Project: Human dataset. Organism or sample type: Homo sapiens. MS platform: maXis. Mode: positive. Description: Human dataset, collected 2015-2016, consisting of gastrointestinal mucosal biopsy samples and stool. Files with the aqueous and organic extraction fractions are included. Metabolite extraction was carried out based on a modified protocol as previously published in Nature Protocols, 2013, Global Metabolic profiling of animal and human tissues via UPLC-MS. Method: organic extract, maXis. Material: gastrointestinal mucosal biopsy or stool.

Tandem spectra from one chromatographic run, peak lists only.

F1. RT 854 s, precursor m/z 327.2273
(327.228 100%), (186.222 29%), (233.902 21%), (238.878 15%), (210.883 14%), (131.002 11%), (215.891 11%), (115.964 11%), (217.886 10%), (289.974 8%), (224.860 8%), (118.974 8%), (220.857 8%), (220.886 8%)

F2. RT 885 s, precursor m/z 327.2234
(327.223 100%), (261.892 26%), (233.898 25%), (215.885 18%), (158.963 17%), (217.881 17%), (186.222 16%), (115.962 16%), (235.891 16%), (245.876 16%), (325.213 14%), (116.967 13%), (220.867 13%), (217.900 12%)

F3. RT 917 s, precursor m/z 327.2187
(327.220 100%), (233.895 35%), (215.882 29%), (243.876 24%), (230.861 23%), (220.859 23%), (210.875 22%), (192.866 19%), (325.205 17%), (115.958 16%), (245.877 13%), (158.960 12%), (264.884 12%), (231.856 11%)

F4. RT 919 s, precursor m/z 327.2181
(327.217 100%), (215.883 23%), (186.216 21%), (233.898 20%), (222.857 19%), (325.200 19%), (204.846 16%), (202.850 14%), (217.879 14%), (261.885 14%), (238.873 13%), (230.862 13%), (243.874 13%), (115.958 13%)

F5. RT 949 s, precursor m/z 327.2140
(327.211 100%), (215.878 47%), (220.857 34%), (126.967 29%), (210.874 29%), (186.213 25%), (243.869 23%), (192.864 23%), (218.876 21%), (261.878 21%), (325.194 21%), (238.864 19%), (228.884 19%), (222.853 18%)

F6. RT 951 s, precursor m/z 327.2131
(327.214 100%), (230.859 38%), (325.195 33%), (217.880 30%), (233.893 30%), (238.865 29%), (235.890 28%), (220.861 28%), (186.215 26%), (243.873 26%), (195.861 24%), (230.883 23%), (115.959 23%), (192.865 21%)

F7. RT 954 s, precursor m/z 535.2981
(535.297 100%), (227.115 11%), (228.090 10%), (331.980 8%), (491.357 8%), (518.864 8%), (140.036 8%), (147.112 8%), (221.075 8%), (223.122 8%), (157.991 8%), (532.315 8%), (368.982 7%), (491.211 7%)

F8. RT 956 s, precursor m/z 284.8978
(192.865 100%), (215.878 59%), (233.889 47%), (202.860 41%), (115.958 36%), (194.860 35%), (220.862 31%), (240.861 30%), (116.963 29%), (212.871 29%), (228.882 28%), (230.860 28%), (232.861 28%), (238.869 25%)

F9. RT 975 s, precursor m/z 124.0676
(124.068 100%), (107.042 24%), (108.048 12%), (122.080 10%), (109.056 9%), (97.056 9%), (105.027 8%)

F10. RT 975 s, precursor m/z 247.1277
(124.067 100%), (148.063 36%), (165.087 20%), (107.043 12%), (125.070 12%), (189.082 6%), (149.067 4%)

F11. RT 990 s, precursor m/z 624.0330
(622.029 100%), (540.006 15%), (477.990 5%), (558.015 4%), (393.971 4%), (455.987 4%), (624.033 3%)

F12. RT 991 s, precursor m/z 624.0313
(622.029 100%), (540.006 13%), (477.988 5%), (558.016 4%), (624.032 4%), (455.989 4%), (393.971 4%), (475.992 3%)

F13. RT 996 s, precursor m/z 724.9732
(701.958 100%), (703.956 32%), (582.012 30%), (683.942 23%), (702.960 23%), (711.962 22%), (704.942 18%), (704.957 16%), (188.001 15%), (681.970 15%), (152.057 14%), (685.936 14%), (712.978 14%), (622.021 14%)

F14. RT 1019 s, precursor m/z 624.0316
(622.028 100%), (540.005 13%), (477.989 6%), (558.018 4%), (475.993 3%), (393.970 3%)

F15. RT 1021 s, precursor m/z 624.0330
(622.028 100%), (540.004 15%), (477.989 6%), (558.015 5%), (475.993 5%), (393.970 5%), (455.986 4%)
